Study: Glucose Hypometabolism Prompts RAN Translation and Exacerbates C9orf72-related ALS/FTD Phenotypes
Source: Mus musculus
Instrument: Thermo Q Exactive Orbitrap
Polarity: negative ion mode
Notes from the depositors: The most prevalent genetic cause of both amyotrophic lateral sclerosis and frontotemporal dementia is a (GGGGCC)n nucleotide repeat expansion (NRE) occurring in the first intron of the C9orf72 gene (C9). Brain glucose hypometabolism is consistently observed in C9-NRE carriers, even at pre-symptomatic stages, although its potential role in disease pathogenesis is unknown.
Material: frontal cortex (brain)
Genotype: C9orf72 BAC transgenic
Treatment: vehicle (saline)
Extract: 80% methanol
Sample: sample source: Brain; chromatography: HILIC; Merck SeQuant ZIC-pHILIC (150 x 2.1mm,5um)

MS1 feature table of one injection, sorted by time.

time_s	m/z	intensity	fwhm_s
754	103.040	1.7e5	36
754	116.986	1.7e5	10
754	96.944	1.6e5	8
754	178.043	1.4e5	360
754	289.115	9.2e4	10
754	117.055	6.7e4	42
754	100.004	6.4e4	324
754	608.835	6.2e4	23
754	121.039	5.2e4	309
754	158.910	4.1e4	19
754	261.037	4.0e4	8
754	112.015	3.5e4	22
755	356.999	3.1e5	17
755	190.018	1.7e5	17
755	252.992	1.7e5	13
755	189.051	8.5e4	13
755	141.019	6.1e4	16
755	171.102	5.5e4	33
755	632.781	5.0e4	18
755	115.076	4.8e4	301
755	154.087	4.5e4	41
755	199.170	3.2e4	37
755	180.030	2.6e4	31
755	199.097	2.3e4	18
755	97.101	2.2e4	9
755	296.982	2.1e4	8
757	534.804	6.4e4	20
757	166.051	4.7e4	308
757	117.075	3.4e4	37
757	99.045	2.9e4	17
757	291.027	2.4e4	44
757	192.066	2.4e4	36
757	238.981	2.2e4	20
757	276.936	2.1e4	14
758	196.894	2.7e5	23
758	279.566	1.5e5	13
758	304.991	8.8e4	30
758	194.876	4.9e4	4
758	137.940	4.2e4	22
758	171.077	3.7e4	32
758	259.013	3.5e4	12
758	240.970	3.2e4	15
758	200.056	3.2e4	27
758	238.891	3.0e4	19
758	149.944	2.8e4	51
758	87.045	2.4e4	33
758	141.056	2.1e4	35
758	271.105	1.9e4	42
759	135.945	9.8e4	33
759	312.977	5.2e4	11
759	198.959	4.7e4	32
759	245.012	4.6e4	10
759	143.046	2.8e4	26
759	146.028	2.3e4	9
759	410.954	2.2e4	11
759	168.066	2.1e4	8
761	287.994	9.5e4	14
761	432.856	7.5e4	33
761	116.983	5.1e4	33
761	88.988	4.2e4	28
761	174.033	3.9e4	19
761	482.101	3.7e4	10
761	113.061	3.0e4	49
761	113.044	2.7e4	19
761	436.827	2.2e4	17
761	159.102	1.9e4	21
762	299.863	8.1e4	26
762	125.900	5.4e4	12
762	172.025	4.8e4	19
762	458.852	4.2e4	22
762	273.001	3.2e4	19
762	197.895	3.1e4	15
762	296.977	2.8e4	9
762	137.986	2.7e4	26
762	179.045	2.4e4	35
762	402.080	2.2e4	10
762	170.082	2.1e4	36
763	170.997	1.6e5	32
763	241.059	1.2e5	23
763	199.001	3.4e4	17
763	204.999	3.2e4	26
763	630.817	2.3e4	14
763	163.003	2.2e4	26
764	532.841	3.5e4	21
764	150.002	3.5e4	33
764	89.046	2.8e4	34
764	572.789	2.5e4	22
766	314.064	1.2e5	10
766	484.986	6.8e4	10
766	152.996	4.3e4	42
766	474.812	4.0e4	19
766	158.046	3.4e4	30
766	173.045	2.3e4	32
766	129.032	2.3e4	14
766	205.071	1.9e4	23
767	116.035	3.3e5	247
767	160.025	2.7e5	13
767	127.003	7.1e4	24
767	112.023	2.2e4	28
767	414.858	2.0e4	22
768	435.118	2.4e5	12
768	139.007	4.9e4	43
768	222.008	4.3e4	13
768	497.054	2.8e4	10
768	169.050	2.1e4	23
768	472.822	2.1e4	12
770	319.043	2.5e5	12
770	394.846	2.0e5	17
770	352.890	1.3e5	17
770	417.020	8.1e4	12
770	125.900	4.8e4	13
770	119.039	4.1e4	30
770	128.040	3.7e4	22
770	335.879	3.6e4	16
770	378.886	2.4e4	21
770	533.095	2.3e4	10
770	161.035	2.1e4	27
771	181.014	8.1e4	36
771	446.976	4.7e4	10
771	454.838	4.6e4	21
772	523.057	7.1e4	12
772	256.910	4.6e4	18
772	190.035	3.7e4	23
772	316.876	3.5e4	14
772	328.937	3.1e4	14
772	274.872	2.7e4	17
772	454.813	2.4e4	16
773	236.902	1.7e5	18
773	392.857	1.1e5	13
773	255.912	7.2e4	16
773	296.869	5.1e4	14
773	336.887	5.0e4	18
773	220.046	4.9e4	9
773	331.984	4.6e4	17
773	161.009	4.6e4	14
773	390.954	3.8e4	14
773	434.864	3.8e4	27
773	356.861	3.4e4	19
773	229.954	2.8e4	21
773	138.031	2.4e4	18
773	155.071	2.4e4	24
775	240.018	3.0e5	10
775	252.924	2.8e5	13
775	234.913	1.5e5	13
775	374.846	9.8e4	12
775	332.890	7.8e4	14
775	272.924	6.2e4	16
775	315.879	5.9e4	14
775	127.003	5.9e4	14
775	350.900	5.2e4	14
775	202.943	3.5e4	18
775	390.868	3.4e4	12
775	337.995	2.9e4	10
775	167.046	2.8e4	306
775	276.895	2.7e4	21
775	280.909	2.6e4	21
775	358.887	2.3e4	17
775	313.004	2.2e4	9
775	470.834	2.0e4	6
776	312.891	1.5e5	10
776	330.901	1.2e5	12
776	271.033	1.0e5	18
776	410.867	4.4e4	10
776	242.991	4.3e4	8
776	348.912	4.2e4	9
776	346.947	3.3e4	16
776	408.878	2.9e4	9
776	256.917	2.9e4	18
776	434.813	2.3e4	9
776	300.049	2.0e4	8
776	272.883	1.9e4	8
777	338.988	3.3e5	9
777	398.955	4.4e4	8
777	369.010	4.4e4	15
777	253.924	3.0e4	12
777	298.931	3.0e4	14
777	284.947	2.8e4	8
777	686.123	2.6e4	9
777	200.943	2.2e4	18
777	396.853	2.0e4	8
779	163.025	5.9e4	41
779	210.007	5.0e4	10
779	125.900	4.5e4	13
779	194.906	4.5e4	13
779	449.033	3.5e4	8
779	414.977	3.3e4	6
780	209.009	3.0e4	21
780	384.956	2.9e4	6
780	122.033	2.4e4	30
780	307.151	2.4e4	10
780	139.040	2.1e4	23
781	168.990	2.4e5	12
781	272.947	1.1e5	29
781	308.968	6.6e4	25
781	129.092	2.7e4	142
781	377.012	2.2e4	5
781	143.021	2.1e4	21
781	145.025	2.1e4	10
782	303.012	7.1e4	15
782	558.004	4.4e4	11
782	440.027	3.3e4	6
782	168.066	2.0e4	24
784	133.225	5.6e4	10
784	184.061	4.0e4	44
784	138.056	3.4e4	130
784	677.962	3.2e4	6
784	138.031	2.0e4	9
784	117.038	1.9e4	12
785	460.027	3.2e5	14
785	133.006	3.0e5	7
785	133.022	1.8e5	14
785	384.032	1.4e5	12
785	133.003	1.3e5	10
785	238.976	1.1e5	15
785	132.804	9.5e4	14
785	725.108	8.7e4	10
785	482.009	7.2e4	15
785	147.020	5.3e4	277
785	131.071	5.1e4	18
785	599.960	3.2e4	4
785	160.061	3.2e4	161
785	519.993	3.1e4	16
785	226.996	2.8e4	7
785	237.980	2.6e4	16
786	290.981	7.5e4	9
786	579.986	5.6e4	10
786	141.019	5.4e4	12
786	496.071	4.6e4	7
786	747.090	3.0e4	7
786	420.091	2.9e4	12
787	267.035	1.2e5	12
787	252.973	1.0e5	12
787	72.993	9.4e4	16
787	215.017	8.1e4	11
787	143.071	6.6e4	323
787	156.066	6.5e4	325
787	350.950	3.9e4	9
789	464.946	1.6e5	10
789	247.166	8.5e4	14
789	125.035	7.9e4	309
789	171.139	6.0e4	205
789	154.996	4.4e4	6
789	351.037	3.8e4	14
789	518.053	3.7e4	7
789	284.267	3.0e4	41
789	142.014	2.8e4	139
790	349.021	2.2e5	12
790	78.959	1.9e5	33
790	289.017	9.5e4	9
790	132.997	9.3e4	12
790	393.044	7.8e4	14
790	159.010	4.9e4	14
790	622.079	4.2e4	5
790	128.072	2.8e4	134
790	129.032	2.5e4	11
790	123.045	2.1e4	53
791	216.013	9.2e4	37
791	348.025	5.8e4	14
791	173.056	5.5e4	220
791	114.999	4.2e4	15
791	126.056	3.4e4	29
791	333.027	3.4e4	6
791	222.007	2.9e4	12
791	121.041	2.8e4	25
792	394.930	1.0e5	25
792	535.036	8.0e4	17
792	127.003	6.4e4	16
792	132.994	4.7e4	16
792	401.029	3.2e4	12
792	663.024	2.6e4	5
792	199.097	2.4e4	31
794	536.068	1.1e5	13
794	587.029	7.2e4	13
794	125.900	6.7e4	24
794	349.054	4.4e4	14
794	256.236	3.1e4	109
794	112.023	2.1e4	16
794	163.003	2.0e4	58
795	357.070	1.2e5	11
795	685.006	5.8e4	13
795	299.863	3.0e4	14
795	189.052	2.6e4	8
795	96.966	2.2e4	49
795	194.997	1.9e4	9
796	316.954	3.1e5	28
796	315.957	6.4e4	21
796	250.145	3.1e4	300
796	138.031	2.9e4	48
796	706.988	2.7e4	6
796	472.908	2.3e4	16
796	176.035	1.9e4	33
797	210.008	6.5e4	11
797	188.020	2.4e4	10
797	198.918	2.3e4	43
797	356.861	2.0e4	18
797	157.062	1.9e4	51
799	391.946	5.7e4	23
799	166.975	5.3e4	11
799	237.987	4.2e4	20
799	196.895	3.5e4	28
799	306.979	3.3e4	18
799	181.062	2.0e4	58
800	254.913	2.5e5	41
800	392.942	2.5e5	23
800	313.969	2.4e5	23
800	182.997	7.9e4	14
800	185.056	2.1e4	23
800	280.909	2.1e4	52
801	505.988	1.3e5	20
801	470.919	4.9e4	22
801	742.067	4.4e4	14
801	157.014	3.3e4	16
801	209.009	3.3e4	31
801	212.980	2.9e4	11
801	119.069	2.2e4	59
802	235.991	1.7e5	23
802	127.003	6.6e4	6
802	114.972	3.0e4	8
802	119.025	2.8e4	144
802	168.066	2.4e4	212
802	148.040	2.0e4	24
804	373.065	2.1e5	10
804	122.025	1.7e5	39
804	297.070	8.0e4	10
804	395.047	4.2e4	9
804	128.040	2.7e4	13
805	132.975	5.7e4	12
805	133.055	5.6e4	9
805	384.956	5.4e4	18
805	174.017	4.2e4	50
805	415.021	4.2e4	12
805	195.030	3.0e4	23
805	336.887	2.7e4	50
805	257.078	2.4e4	10
806	146.009	4.7e4	12
806	119.039	3.2e4	26
806	89.002	2.4e4	45
806	119.000	2.4e4	26
806	332.976	2.1e4	17
808	165.019	2.1e5	23
808	189.004	1.3e5	13
808	314.880	1.0e5	21
808	402.994	6.3e4	14
808	89.003	2.3e4	24
808	272.924	2.1e4	24
809	318.094	5.3e4	12
809	535.118	3.6e4	10
809	236.902	2.9e4	28
809	288.084	2.0e4	16
810	414.977	1.2e5	13
810	341.025	5.7e4	12
810	416.965	4.2e4	14
810	318.989	3.3e4	12
810	432.987	3.1e4	13
810	298.931	2.9e4	52
810	286.033	2.6e4	14
810	398.955	2.4e4	9
810	276.895	2.4e4	48
810	374.846	2.3e4	22
811	356.999	1.7e5	32
811	125.900	5.7e4	23
811	378.981	3.9e4	12
811	89.046	2.6e4	26
811	492.954	2.3e4	13
811	510.964	2.2e4	9
811	92.975	2.0e4	256
813	225.985	6.6e4	13
813	519.052	4.1e4	9
813	467.043	2.0e4	8
814	243.062	8.1e4	12
814	390.954	2.5e4	31
815	261.072	2.6e5	12
815	481.050	9.4e4	16
815	127.003	6.4e4	17
815	278.920	3.0e4	65
815	359.049	2.2e4	5
817	200.056	2.6e4	34
817	175.036	2.2e4	12
817	161.009	2.1e4	34
818	160.025	1.0e5	35
818	135.035	3.7e4	25
818	116.983	3.1e4	97
818	128.040	3.0e4	44
818	149.944	2.5e4	100
818	239.003	2.3e4	21
819	633.126	1.3e5	13
819	466.942	1.1e5	18
819	709.121	6.3e4	14
819	655.108	4.8e4	14
819	731.103	4.0e4	14
819	119.030	2.9e4	28
819	139.999	2.2e4	76
819	544.920	2.0e4	18
819	421.075	2.0e4	12
820	388.965	3.3e5	18
820	310.988	1.8e5	17
820	304.078	1.5e5	13
820	306.068	4.2e4	16
820	176.020	3.1e4	10
820	128.030	2.7e4	31
